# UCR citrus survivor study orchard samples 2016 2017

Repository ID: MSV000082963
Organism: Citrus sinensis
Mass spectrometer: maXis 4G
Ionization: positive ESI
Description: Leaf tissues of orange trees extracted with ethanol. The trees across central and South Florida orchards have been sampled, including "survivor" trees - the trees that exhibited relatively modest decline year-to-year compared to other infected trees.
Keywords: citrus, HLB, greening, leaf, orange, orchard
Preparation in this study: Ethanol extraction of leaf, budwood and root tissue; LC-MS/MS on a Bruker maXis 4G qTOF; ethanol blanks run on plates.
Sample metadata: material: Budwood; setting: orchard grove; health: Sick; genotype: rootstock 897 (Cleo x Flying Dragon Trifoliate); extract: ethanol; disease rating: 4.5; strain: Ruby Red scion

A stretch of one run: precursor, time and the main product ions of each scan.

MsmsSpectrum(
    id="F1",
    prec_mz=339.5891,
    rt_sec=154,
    mass_to_charge=[119.0463, 124.9441, 130.9965, 140.9875, 147.0430, 153.0172, 154.0251, 158.9982, 177.0530, 185.0158, 194.1699, 200.9799, 207.0213, 219.0172, 221.0296, 225.0263, 226.9645, 236.9946, 237.0266, 238.0542, 243.0157, 245.0347, 256.0063, 268.0440, 273.0739, 274.0778, 283.9481, 287.0070, 287.0433, 291.0406, 305.0530, 310.0696, 319.0288, 319.0768, 328.0812, 337.1017],
    intensity=[10, 14, 8, 7, 20, 34, 12, 15, 11, 9, 11, 10, 8, 24, 12, 9, 7, 7, 28, 8, 12, 9, 7, 9, 88, 10, 10, 7, 7, 8, 10, 16, 9, 82, 100, 11]
)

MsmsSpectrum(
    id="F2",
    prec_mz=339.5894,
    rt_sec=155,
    mass_to_charge=[97.0251, 143.0037, 145.0515, 146.9904, 147.0368, 149.0155, 153.0164, 177.0526, 185.0103, 195.0307, 200.9883, 203.0216, 207.0621, 210.0351, 219.0143, 225.0030, 237.0287, 238.0373, 246.0474, 252.0092, 259.0442, 269.0737, 273.0761, 274.0820, 279.0658, 285.0370, 287.0532, 290.0847, 310.0676, 319.0541, 319.0794, 328.0413, 328.0852, 329.0905, 333.0520, 337.1035],
    intensity=[9, 10, 10, 9, 13, 9, 50, 24, 12, 8, 8, 8, 8, 10, 21, 8, 13, 11, 11, 8, 8, 8, 73, 12, 9, 9, 8, 10, 42, 13, 19, 8, 100, 8, 10, 12]
)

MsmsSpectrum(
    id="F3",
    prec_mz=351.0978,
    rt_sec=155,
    mass_to_charge=[85.0277, 98.9762, 112.9904, 119.0536, 146.9944, 147.0445, 148.0476, 153.0187, 154.0193, 158.9930, 177.0072, 185.0118, 189.0089, 201.0090, 203.0217, 205.0307, 219.0166, 237.0307, 245.0337, 255.0636, 259.0488, 273.0760, 274.0790, 291.0365, 305.0581, 310.0743, 319.0768, 320.0812, 323.0427, 326.0745, 328.0818, 329.0271, 329.0840, 340.0939, 347.0485, 349.1377],
    intensity=[3, 2, 2, 3, 2, 7, 2, 25, 2, 3, 3, 2, 3, 4, 8, 2, 11, 9, 2, 3, 3, 77, 6, 2, 3, 11, 26, 3, 3, 3, 100, 3, 11, 4, 9, 2]
)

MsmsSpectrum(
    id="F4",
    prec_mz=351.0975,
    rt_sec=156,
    mass_to_charge=[119.0493, 121.0258, 127.0440, 143.0001, 150.0737, 153.0178, 177.0456, 186.0188, 203.0262, 219.0200, 221.0314, 237.0252, 238.0431, 255.0360, 261.0288, 265.8324, 268.0444, 273.0742, 274.0753, 276.0633, 276.9892, 287.0465, 301.0720, 310.0724, 314.0950, 319.0248, 319.0781, 323.0478, 326.0915, 328.0817, 330.0725, 331.1964, 331.2686, 340.3527, 347.0432, 349.1371],
    intensity=[4, 4, 6, 5, 8, 25, 9, 4, 7, 9, 5, 14, 4, 6, 12, 4, 4, 54, 6, 5, 4, 5, 5, 7, 4, 4, 15, 5, 8, 100, 5, 4, 4, 4, 15, 31]
)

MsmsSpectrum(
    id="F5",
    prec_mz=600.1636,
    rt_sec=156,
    mass_to_charge=[112.9928, 127.0297, 129.0625, 163.0408, 175.0390, 177.0541, 220.0946, 232.0914, 237.0633, 251.1237, 264.1186, 265.1227, 271.0606, 273.0743, 273.9282, 287.0558, 288.0570, 311.0647, 327.1950, 328.1667, 331.1016, 345.2409, 355.1219, 396.0807, 410.0689, 446.1118, 451.1059, 454.9636, 474.6587, 483.1042, 489.1710, 491.0688, 508.0043, 579.8086, 590.2310, 600.1677],
    intensity=[30, 31, 48, 32, 40, 31, 30, 49, 34, 33, 69, 34, 29, 52, 35, 57, 83, 31, 32, 32, 42, 100, 29, 41, 41, 31, 36, 32, 31, 52, 30, 31, 30, 33, 29, 45]
)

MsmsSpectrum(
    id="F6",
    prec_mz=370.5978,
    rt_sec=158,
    mass_to_charge=[110.9711, 127.0382, 133.0266, 145.0269, 147.0454, 149.0578, 175.0389, 177.0530, 178.0515, 184.0154, 201.0108, 207.0698, 219.0138, 222.0702, 224.0778, 225.0057, 237.0285, 243.0177, 243.0462, 261.0405, 263.0335, 273.0316, 281.0728, 285.0295, 288.0581, 302.0158, 325.1134, 326.0724, 327.0186, 327.1576, 327.7585, 335.0786, 342.0184, 347.0887, 351.1141, 361.7461],
    intensity=[6, 12, 17, 9, 8, 10, 10, 16, 13, 8, 6, 8, 6, 7, 9, 7, 18, 11, 7, 6, 7, 7, 9, 11, 11, 6, 19, 100, 7, 16, 7, 49, 7, 9, 8, 6]
)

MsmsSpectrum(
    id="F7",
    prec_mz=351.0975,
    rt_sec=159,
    mass_to_charge=[75.0428, 85.0285, 129.0538, 147.0435, 147.0663, 153.0172, 195.0245, 201.0078, 203.0212, 206.9968, 219.0154, 225.0076, 226.9899, 237.0257, 238.0513, 243.0195, 246.0488, 255.0535, 259.0506, 273.0753, 274.0751, 291.0349, 305.0349, 310.0707, 311.0725, 319.0749, 320.0775, 323.0468, 328.0805, 329.0328, 329.0863, 330.0373, 337.0877, 340.0923, 347.0436, 348.0457],
    intensity=[5, 38, 15, 12, 8, 35, 5, 5, 4, 7, 7, 6, 5, 10, 4, 4, 10, 7, 5, 55, 9, 5, 10, 100, 6, 46, 5, 6, 77, 16, 4, 4, 24, 13, 38, 11]
)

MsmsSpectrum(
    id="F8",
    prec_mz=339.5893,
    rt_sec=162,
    mass_to_charge=[85.0278, 109.0279, 117.0314, 128.9847, 129.0543, 138.9998, 149.0031, 153.0156, 154.0345, 189.0088, 201.0052, 203.0022, 206.9965, 219.0168, 220.0227, 231.0277, 237.0121, 246.0518, 255.0528, 255.9794, 261.0408, 273.0754, 297.0829, 298.0486, 298.1204, 301.0051, 301.0661, 302.0666, 310.0275, 310.0712, 311.0255, 319.0767, 328.0273, 328.0808, 329.0345, 331.0830],
    intensity=[34, 8, 9, 8, 16, 9, 9, 37, 11, 17, 10, 10, 11, 8, 9, 13, 10, 15, 12, 9, 12, 63, 11, 10, 9, 10, 10, 9, 9, 100, 15, 50, 11, 28, 11, 9]
)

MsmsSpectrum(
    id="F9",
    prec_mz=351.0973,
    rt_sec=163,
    mass_to_charge=[85.0271, 129.0522, 147.0438, 153.0171, 189.0059, 195.0224, 201.0089, 203.0238, 206.9958, 219.0175, 237.0377, 238.0521, 243.0178, 246.0465, 255.0508, 259.0484, 271.0529, 273.0757, 274.0769, 291.0376, 301.0668, 310.0707, 311.0175, 311.0452, 311.0695, 319.0784, 328.0803, 329.0320, 329.0802, 331.0827, 337.0909, 340.0864, 347.0434, 348.0433, 349.1383, 351.1004],
    intensity=[29, 9, 8, 37, 9, 7, 6, 6, 6, 8, 5, 5, 8, 15, 10, 9, 9, 38, 9, 5, 7, 91, 9, 6, 6, 45, 100, 25, 7, 5, 8, 7, 48, 10, 9, 5]
)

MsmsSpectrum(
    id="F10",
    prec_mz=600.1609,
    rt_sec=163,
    mass_to_charge=[85.0278, 129.0551, 147.0453, 147.0652, 153.0172, 154.0201, 195.0267, 273.0751, 274.0766, 289.0653, 319.0831, 329.0344, 331.0985, 347.0434, 365.0517, 366.0587, 435.1348, 446.1047, 464.1273, 491.0865],
    intensity=[9, 8, 5, 8, 20, 2, 2, 100, 14, 2, 2, 5, 5, 11, 11, 3, 2, 6, 4, 5]
)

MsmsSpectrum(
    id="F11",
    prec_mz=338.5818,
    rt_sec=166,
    mass_to_charge=[85.0275, 127.0362, 145.0356, 153.0192, 162.0700, 177.0559, 205.0329, 221.1893, 226.0179, 231.0521, 258.9378, 267.0732, 267.1827, 271.0653, 287.0711, 291.0648, 309.0645, 310.0657, 312.0918, 323.1007, 325.1433, 327.0723, 327.2946, 327.9111, 328.0756, 328.9700, 330.0597, 334.1376, 337.0529],
    intensity=[100, 60, 58, 24, 38, 58, 51, 51, 71, 44, 71, 31, 58, 98, 56, 36, 56, 44, 27, 31, 64, 93, 38, 27, 60, 33, 36, 33, 93]
)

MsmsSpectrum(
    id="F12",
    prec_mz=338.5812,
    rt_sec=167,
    mass_to_charge=[117.0231, 129.0495, 134.0402, 145.0275, 149.0576, 149.1005, 157.0500, 165.0680, 173.0126, 177.0537, 188.1513, 189.9842, 191.1064, 195.0621, 219.0194, 222.0680, 226.1617, 236.9954, 249.8783, 258.9950, 263.0593, 271.0629, 279.0730, 294.1090, 296.1153, 303.0899, 306.1098, 309.0656, 310.0739, 318.0692, 321.0966, 323.0642, 327.0554, 333.8503, 336.6922, 336.9677],
    intensity=[11, 14, 10, 44, 11, 11, 22, 10, 15, 100, 10, 8, 9, 9, 14, 8, 11, 13, 14, 9, 26, 23, 13, 11, 9, 8, 12, 12, 20, 17, 20, 13, 16, 9, 11, 10]
)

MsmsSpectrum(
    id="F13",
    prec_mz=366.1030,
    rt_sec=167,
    mass_to_charge=[85.0272, 117.0372, 143.0035, 147.0422, 153.0170, 158.9944, 159.9979, 161.0136, 170.9975, 175.0388, 177.0057, 177.0520, 185.0138, 203.0209, 207.0663, 217.0539, 219.0143, 237.0263, 259.0492, 261.9831, 287.0652, 301.1627, 303.0839, 304.0820, 304.0956, 305.0468, 325.0751, 334.0786, 343.0870, 344.0294, 344.0908, 345.0294, 345.0724, 351.1189, 355.0898, 359.0475],
    intensity=[4, 3, 11, 8, 28, 5, 5, 5, 4, 8, 7, 9, 4, 9, 30, 3, 5, 6, 9, 3, 4, 4, 28, 5, 7, 5, 29, 37, 100, 4, 5, 4, 5, 6, 4, 5]
)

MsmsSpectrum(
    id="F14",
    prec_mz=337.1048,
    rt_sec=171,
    mass_to_charge=[105.0312, 122.0362, 134.0391, 135.0400, 145.0347, 149.0090, 153.0912, 161.0287, 163.0448, 167.0712, 170.0696, 177.0587, 178.0743, 191.0259, 195.0520, 213.0370, 229.0802, 269.1519, 276.9064, 277.2608, 277.9095, 278.9051, 288.9459, 292.9429, 294.9158, 295.0925, 299.0625, 303.0890, 306.0732, 312.9265, 316.8681, 316.8964, 317.9254, 325.0985, 335.1219, 337.1031],
    intensity=[3, 5, 3, 3, 4, 3, 2, 3, 3, 5, 3, 3, 2, 2, 3, 3, 3, 4, 3, 3, 2, 3, 3, 3, 5, 2, 2, 2, 3, 11, 3, 2, 3, 3, 3, 100]
)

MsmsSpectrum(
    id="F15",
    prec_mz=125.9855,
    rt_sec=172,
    mass_to_charge=[84.9594, 102.9706, 114.0238, 119.1277, 120.9638],
    intensity=[100, 5, 15, 4, 5]
)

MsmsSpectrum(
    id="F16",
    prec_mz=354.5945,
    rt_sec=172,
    mass_to_charge=[84.9600, 85.0275, 98.9741, 129.0568, 147.0732, 153.0179, 163.0263, 164.9895, 177.0519, 201.0388, 209.0620, 215.0035, 219.0006, 223.0107, 250.9421, 251.0181, 252.0088, 260.0380, 269.0328, 303.0886, 305.0810, 317.0772, 320.9998, 325.0697, 325.2617, 326.0342, 326.0820, 327.0211, 334.0378, 334.0797, 342.9703, 343.0838, 344.0080, 344.0898, 349.0478, 352.0949],
    intensity=[7, 18, 8, 9, 11, 59, 10, 12, 11, 7, 7, 10, 7, 7, 8, 12, 7, 10, 10, 29, 15, 10, 9, 22, 9, 9, 9, 8, 14, 48, 8, 100, 8, 7, 8, 10]
)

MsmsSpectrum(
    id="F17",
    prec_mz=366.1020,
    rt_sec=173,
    mass_to_charge=[85.0281, 97.0290, 129.0530, 137.0584, 147.0655, 153.0180, 177.0553, 185.0146, 192.0103, 203.0218, 210.0174, 228.0297, 237.0300, 252.0467, 261.0530, 269.0331, 270.0542, 303.0860, 304.0872, 325.0772, 334.0317, 334.0817, 335.0853, 341.0378, 343.0861, 344.0137, 344.0901, 345.0853, 352.0900, 355.0956, 359.0422],
    intensity=[6, 2, 7, 2, 3, 16, 8, 3, 2, 3, 3, 2, 3, 2, 12, 3, 2, 21, 3, 23, 3, 43, 4, 5, 100, 2, 7, 3, 7, 3, 6]
)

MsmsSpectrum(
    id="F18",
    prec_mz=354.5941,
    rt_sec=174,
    mass_to_charge=[93.0694, 124.0158, 132.9803, 147.0281, 147.0619, 153.0184, 177.0551, 178.9991, 179.0294, 184.9755, 203.0258, 206.0715, 210.0245, 219.0218, 235.0397, 252.0175, 253.0522, 260.0352, 282.0953, 297.9939, 303.0882, 305.0760, 317.0353, 325.0659, 327.0102, 334.0811, 337.1005, 337.8984, 341.0225, 343.0502, 343.0891, 344.0114, 344.0810, 347.0793, 348.3840, 352.0860],
    intensity=[7, 7, 7, 9, 15, 48, 26, 9, 8, 11, 23, 10, 10, 10, 9, 13, 8, 8, 8, 8, 26, 14, 10, 27, 9, 22, 9, 10, 8, 11, 100, 8, 10, 11, 9, 15]
)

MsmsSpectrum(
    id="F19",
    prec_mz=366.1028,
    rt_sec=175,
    mass_to_charge=[83.0431, 85.0264, 129.0531, 149.0591, 153.0173, 177.0069, 177.0514, 191.0239, 201.0097, 203.0216, 210.0165, 219.0202, 237.0265, 258.0509, 261.0521, 270.0673, 287.0443, 293.0776, 300.8291, 301.0722, 302.0707, 303.0852, 304.0819, 325.0765, 333.0733, 334.0800, 337.7292, 341.0261, 342.0804, 343.0882, 344.0219, 344.0933, 347.0637, 350.0370, 352.1024, 359.0433],
    intensity=[6, 9, 5, 5, 18, 6, 6, 5, 11, 6, 6, 6, 9, 5, 13, 5, 10, 6, 6, 39, 8, 26, 6, 21, 5, 21, 6, 6, 39, 100, 8, 8, 6, 5, 7, 7]
)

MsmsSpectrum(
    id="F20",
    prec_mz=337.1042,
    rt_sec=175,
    mass_to_charge=[98.9763, 114.9660, 148.0486, 153.0196, 158.9384, 163.0485, 166.0811, 177.0038, 177.0632, 195.0508, 197.0595, 201.0518, 206.0546, 209.0182, 227.9884, 229.0660, 247.1219, 252.9768, 258.1390, 261.0368, 264.0984, 282.0619, 285.1127, 288.0765, 290.1582, 292.0974, 294.9169, 299.0518, 309.7498, 312.9403, 314.9022, 316.0518, 317.9274, 325.0543, 333.0930, 337.1047],
    intensity=[4, 4, 4, 4, 6, 5, 4, 4, 6, 5, 5, 4, 4, 6, 7, 4, 5, 4, 7, 6, 4, 5, 4, 6, 4, 8, 18, 4, 4, 4, 6, 9, 5, 8, 4, 100]
)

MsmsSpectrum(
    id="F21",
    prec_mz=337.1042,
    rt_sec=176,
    mass_to_charge=[107.0487, 116.9831, 123.0440, 129.0358, 134.9949, 152.0816, 162.0694, 173.1291, 175.0438, 177.0554, 179.0664, 185.0267, 187.0447, 201.1614, 205.0423, 208.0633, 222.9653, 223.0917, 224.8978, 234.9418, 242.9997, 255.0969, 258.0508, 268.0256, 276.9062, 283.0574, 291.0803, 294.9127, 296.8766, 298.9449, 304.0736, 316.0475, 316.9449, 325.0544, 333.0514, 337.1035],
    intensity=[4, 5, 5, 5, 4, 4, 4, 3, 5, 12, 5, 5, 4, 4, 3, 5, 5, 4, 4, 5, 5, 5, 3, 3, 5, 12, 4, 6, 4, 4, 7, 13, 3, 5, 3, 100]
)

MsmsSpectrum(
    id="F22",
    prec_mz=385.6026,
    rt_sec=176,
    mass_to_charge=[86.0940, 116.9877, 127.0342, 128.9805, 133.0303, 137.0645, 147.0477, 155.1083, 156.1403, 175.0392, 177.0586, 178.0558, 180.9974, 202.0398, 208.0939, 219.0147, 229.0462, 263.1606, 279.0934, 281.0626, 296.0722, 297.1065, 298.1037, 318.9266, 323.0692, 324.1308, 336.9598, 341.0791, 347.0792, 350.0811, 359.0989, 361.0641, 363.0984, 371.2244, 383.0401, 383.0665],
    intensity=[10, 11, 11, 10, 8, 8, 13, 10, 10, 13, 13, 9, 8, 8, 10, 8, 9, 8, 10, 12, 13, 14, 16, 8, 13, 8, 9, 100, 9, 20, 10, 8, 10, 10, 9, 9]
)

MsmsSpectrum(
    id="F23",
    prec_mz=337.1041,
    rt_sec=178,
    mass_to_charge=[85.0268, 144.1024, 160.0325, 182.9944, 191.0726, 203.1589, 210.1236, 217.0426, 219.0362, 233.0550, 245.0697, 258.8946, 264.0548, 287.1363, 293.0664, 294.9078, 295.9127, 299.0346, 305.0359, 305.9952, 312.9286, 313.9282, 314.8804, 316.0493, 325.0905, 335.2233, 337.1065],
    intensity=[5, 6, 4, 4, 4, 5, 4, 5, 6, 6, 4, 4, 4, 3, 3, 5, 4, 5, 3, 2, 3, 4, 5, 4, 5, 3, 100]
)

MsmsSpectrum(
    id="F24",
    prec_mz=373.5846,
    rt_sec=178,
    mass_to_charge=[85.0269, 153.0185, 161.0080, 163.0447, 179.0175, 203.0283, 205.0625, 219.0176, 229.0855, 237.0249, 238.0485, 246.0381, 247.0533, 258.8881, 261.0283, 271.0933, 272.1061, 273.0396, 273.0767, 280.0206, 280.0601, 281.0172, 281.0438, 289.0634, 292.0575, 301.0622, 310.0746, 319.0738, 319.9540, 327.1571, 328.0804, 328.1592, 347.0639, 362.0666, 365.0736, 371.0713],
    intensity=[29, 91, 19, 14, 13, 18, 15, 28, 18, 52, 20, 16, 16, 14, 17, 21, 13, 14, 100, 14, 20, 15, 15, 27, 21, 29, 28, 40, 14, 37, 28, 27, 25, 21, 32, 55]
)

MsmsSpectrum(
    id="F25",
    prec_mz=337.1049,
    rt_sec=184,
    mass_to_charge=[84.9581, 85.0276, 148.0445, 166.0434, 176.0341, 177.0541, 184.9689, 189.0105, 208.0718, 227.1201, 228.9412, 231.1515, 243.0418, 267.0295, 270.9698, 271.1146, 278.9832, 294.9240, 295.1125, 295.9192, 296.9052, 299.1168, 312.9198, 312.9416, 313.1943, 315.1034, 317.3901, 321.0884, 321.7957, 325.1031, 327.0928, 330.9451, 335.0450, 335.0950, 335.1236, 337.1039],
    intensity=[4, 3, 6, 5, 4, 29, 3, 7, 5, 3, 3, 4, 3, 3, 3, 3, 5, 5, 6, 7, 4, 4, 8, 9, 3, 5, 5, 6, 6, 7, 5, 3, 5, 5, 5, 100]
)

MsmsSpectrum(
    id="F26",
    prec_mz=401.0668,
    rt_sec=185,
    mass_to_charge=[95.0862, 119.0083, 121.9801, 147.0414, 153.0152, 154.0208, 168.0145, 171.0341, 176.9878, 192.0387, 193.0041, 195.1352, 197.0202, 203.0468, 237.0366, 240.9994, 242.0811, 251.0478, 258.0493, 266.0288, 267.0488, 273.0772, 274.0795, 282.0755, 302.0482, 314.9927, 315.0314, 326.1142, 333.0980, 346.0181, 347.0440, 363.0099, 365.0684, 369.0616, 379.3269, 387.0127],
    intensity=[8, 6, 7, 9, 39, 6, 6, 10, 7, 9, 8, 12, 7, 12, 6, 7, 12, 6, 6, 7, 10, 100, 17, 7, 7, 6, 10, 6, 6, 6, 15, 7, 16, 7, 9, 9]
)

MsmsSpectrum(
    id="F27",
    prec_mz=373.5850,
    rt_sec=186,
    mass_to_charge=[85.0277, 119.0501, 129.0553, 145.0123, 147.0413, 153.0176, 154.0214, 170.9987, 177.0095, 182.9954, 191.0249, 201.0048, 203.0233, 219.0154, 221.0305, 225.0099, 231.0227, 237.0282, 261.0266, 263.0388, 272.9983, 273.0768, 274.0807, 279.0134, 279.0375, 285.0263, 299.0409, 305.0131, 310.0718, 311.0555, 319.0745, 327.1588, 329.0569, 347.0464, 348.0643, 365.0752],
    intensity=[4, 3, 4, 2, 11, 54, 3, 2, 2, 3, 2, 4, 11, 4, 8, 3, 3, 7, 6, 3, 3, 100, 11, 2, 2, 3, 4, 3, 3, 6, 8, 3, 4, 6, 3, 23]
)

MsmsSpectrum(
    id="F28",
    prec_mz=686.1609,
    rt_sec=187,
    mass_to_charge=[85.0267, 111.0432, 127.0368, 129.0540, 147.0624, 153.0161, 194.9950, 253.0655, 273.0750, 274.0771, 295.0593, 296.0609, 313.0878, 331.1065, 347.0374, 355.1021, 359.0934, 365.0531, 365.0833, 366.0543, 371.0495, 373.1095, 389.0534, 417.0985, 499.1219, 521.1222, 569.1216, 603.1897, 613.1353, 613.6433, 637.1411, 645.1300, 645.1784, 646.1467, 667.1912, 668.2009],
    intensity=[38, 11, 13, 68, 26, 46, 10, 10, 100, 14, 73, 18, 14, 14, 27, 10, 13, 15, 10, 14, 13, 31, 14, 35, 14, 14, 11, 15, 24, 10, 16, 11, 31, 11, 17, 11]
)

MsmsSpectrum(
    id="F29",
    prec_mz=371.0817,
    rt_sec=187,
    mass_to_charge=[109.0290, 119.0505, 121.0272, 121.0665, 147.0462, 153.0177, 170.9962, 176.0733, 185.0114, 197.0114, 198.9935, 203.0279, 207.0157, 207.0681, 224.9883, 231.0692, 237.1276, 241.0378, 257.0537, 263.0932, 273.0247, 273.0724, 285.0387, 304.0506, 320.0599, 327.0427, 331.9720, 346.8811, 347.0470, 348.0669, 348.1055, 350.9991, 351.1053, 365.0753, 367.0635, 368.6586],
    intensity=[10, 13, 11, 11, 31, 63, 15, 11, 13, 13, 10, 33, 10, 21, 10, 12, 12, 12, 13, 11, 25, 100, 11, 14, 12, 11, 10, 12, 20, 12, 12, 11, 11, 31, 16, 14]
)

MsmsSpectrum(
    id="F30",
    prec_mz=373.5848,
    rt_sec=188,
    mass_to_charge=[134.0951, 139.0721, 147.0386, 153.0191, 154.0244, 171.0328, 180.9522, 185.0051, 194.9950, 201.2383, 213.0057, 219.0160, 225.9968, 235.9726, 239.0174, 239.0575, 255.0203, 273.0738, 274.0761, 285.0484, 301.0184, 302.0494, 313.0297, 327.0805, 327.1151, 327.1541, 328.1607, 333.0947, 340.0502, 341.1401, 342.1357, 354.8799, 365.0729, 366.0542, 371.0708, 371.8788],
    intensity=[10, 9, 17, 59, 12, 12, 12, 14, 9, 9, 13, 12, 10, 11, 17, 13, 10, 100, 19, 10, 10, 10, 14, 9, 10, 50, 10, 11, 10, 10, 14, 16, 18, 12, 11, 12]
)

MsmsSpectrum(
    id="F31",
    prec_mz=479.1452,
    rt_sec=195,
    mass_to_charge=[117.9974, 131.0860, 145.0264, 147.0456, 157.0404, 167.0698, 179.0501, 186.0504, 195.0690, 195.1806, 203.0695, 216.0290, 221.1885, 224.0194, 230.0553, 249.0366, 251.0683, 252.0679, 255.0806, 259.9383, 269.0812, 270.0901, 271.7667, 285.0660, 303.0722, 318.0980, 323.0199, 359.1142, 361.3982, 397.0883, 416.9552, 430.0257, 437.2248, 453.5334, 454.7878, 465.0455],
    intensity=[8, 9, 8, 8, 10, 9, 9, 10, 10, 8, 8, 8, 10, 10, 14, 8, 100, 24, 12, 10, 39, 17, 14, 11, 41, 42, 10, 12, 12, 8, 10, 8, 8, 12, 8, 11]
)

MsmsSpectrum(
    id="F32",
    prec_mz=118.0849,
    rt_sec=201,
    mass_to_charge=[89.0427, 90.9460, 96.9950, 103.9824, 118.0869],
    intensity=[7, 8, 6, 12, 100]
)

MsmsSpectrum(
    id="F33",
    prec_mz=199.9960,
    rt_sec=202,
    mass_to_charge=[84.9555, 106.9767, 106.9919, 122.0247, 125.0036, 129.9534, 140.9561, 158.0004, 158.9638, 158.9998, 160.9611, 174.9727, 176.0159, 176.0359, 176.9805, 177.0462, 177.9779, 181.9803, 183.1334, 185.0459, 193.9793, 194.0238, 194.8349, 194.9882, 195.0522, 197.0603, 199.9977],
    intensity=[12, 14, 19, 13, 8, 13, 7, 62, 25, 17, 7, 15, 21, 17, 100, 25, 20, 10, 9, 15, 21, 5, 5, 26, 9, 15, 65]
)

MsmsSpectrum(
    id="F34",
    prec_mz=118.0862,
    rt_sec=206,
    mass_to_charge=[94.0133, 118.0863],
    intensity=[9, 100]
)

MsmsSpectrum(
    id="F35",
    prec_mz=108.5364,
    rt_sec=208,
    mass_to_charge=[87.0053, 95.0307, 96.0108, 105.0144],
    intensity=[100, 100, 88, 65]
)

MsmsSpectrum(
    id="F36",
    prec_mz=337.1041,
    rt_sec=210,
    mass_to_charge=[145.0333, 153.0211, 178.0464, 187.0745, 191.0265, 195.0887, 203.0209, 211.0682, 213.0499, 219.0148, 229.0959, 231.0959, 234.0828, 251.0410, 259.0886, 262.1646, 268.0504, 269.9207, 287.0462, 287.0904, 294.9193, 294.9606, 296.9254, 297.0976, 304.9856, 306.0992, 307.0666, 311.2378, 312.8972, 312.9273, 316.1129, 317.9269, 319.9255, 333.0837, 335.0933, 337.1046],
    intensity=[4, 12, 4, 4, 4, 4, 4, 7, 5, 3, 4, 4, 4, 3, 4, 6, 4, 6, 5, 4, 12, 3, 3, 4, 5, 4, 5, 6, 3, 15, 4, 5, 5, 4, 6, 100]
)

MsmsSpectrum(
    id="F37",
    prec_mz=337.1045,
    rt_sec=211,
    mass_to_charge=[101.0638, 129.0560, 143.9944, 144.9783, 153.0216, 159.0371, 165.1264, 168.0790, 188.9918, 189.1558, 203.1826, 205.0138, 242.0475, 250.8415, 259.0950, 260.9157, 264.0600, 265.0823, 276.9084, 287.1252, 294.1676, 294.9212, 300.1334, 302.9914, 306.8889, 308.9032, 311.9827, 314.9225, 316.2614, 316.9103, 322.9335, 326.1158, 330.8846, 333.9681, 335.1223, 337.1031],
    intensity=[5, 2, 2, 2, 2, 2, 2, 2, 2, 2, 2, 3, 3, 3, 2, 2, 2, 3, 3, 3, 3, 3, 2, 4, 4, 2, 2, 4, 3, 3, 3, 4, 2, 3, 2, 100]
)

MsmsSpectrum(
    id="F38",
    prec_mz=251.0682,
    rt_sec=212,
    mass_to_charge=[94.0364, 105.0272, 110.0969, 123.0402, 133.9707, 135.1181, 137.0551, 156.9829, 164.0845, 174.9280, 180.9477, 181.0409, 196.0617, 198.9573, 209.9504, 226.9322, 227.9495, 228.9494, 229.0748, 229.9937, 234.9471, 235.9345, 242.0112, 245.0003, 248.2487, 251.0702],
    intensity=[9, 12, 11, 9, 9, 10, 34, 10, 30, 12, 14, 12, 17, 11, 12, 10, 11, 10, 20, 12, 22, 15, 9, 9, 8, 100]
)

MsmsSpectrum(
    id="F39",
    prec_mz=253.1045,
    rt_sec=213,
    mass_to_charge=[76.9698, 119.0706, 121.0588, 123.0413, 125.9883, 137.0002, 137.0548, 164.0788, 165.0283, 165.0466, 179.0705, 184.0758, 189.9524, 198.9330, 210.0106, 212.9601, 223.0531, 227.0463, 230.0017, 230.9375, 230.9702, 232.9338, 233.9162, 234.9460, 235.9264, 236.9335, 241.0380, 241.9376, 242.9156, 247.0812, 248.9429, 249.0666, 250.9420, 253.1030],
    intensity=[8, 8, 14, 29, 8, 5, 32, 7, 9, 11, 27, 8, 7, 8, 10, 9, 6, 7, 10, 21, 4, 9, 6, 6, 9, 5, 4, 6, 8, 10, 6, 8, 4, 100]
)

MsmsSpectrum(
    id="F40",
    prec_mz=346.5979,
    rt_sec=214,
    mass_to_charge=[75.0447, 81.0299, 85.0303, 124.9921, 129.0517, 153.0156, 161.0582, 162.0664, 183.0020, 190.9735, 206.9939, 215.0324, 219.0187, 221.9921, 224.9999, 229.0040, 229.0328, 240.9956, 243.1741, 249.0659, 253.0488, 271.0582, 275.0448, 286.2514, 301.0356, 303.0501, 307.0340, 308.0697, 317.0746, 323.0882, 326.0818, 327.0217, 335.0889, 338.0864, 343.0481, 344.0964],
    intensity=[16, 28, 27, 12, 19, 43, 16, 15, 13, 17, 20, 14, 15, 19, 10, 10, 12, 10, 13, 13, 12, 13, 10, 13, 20, 12, 12, 12, 30, 12, 32, 12, 100, 22, 21, 19]
)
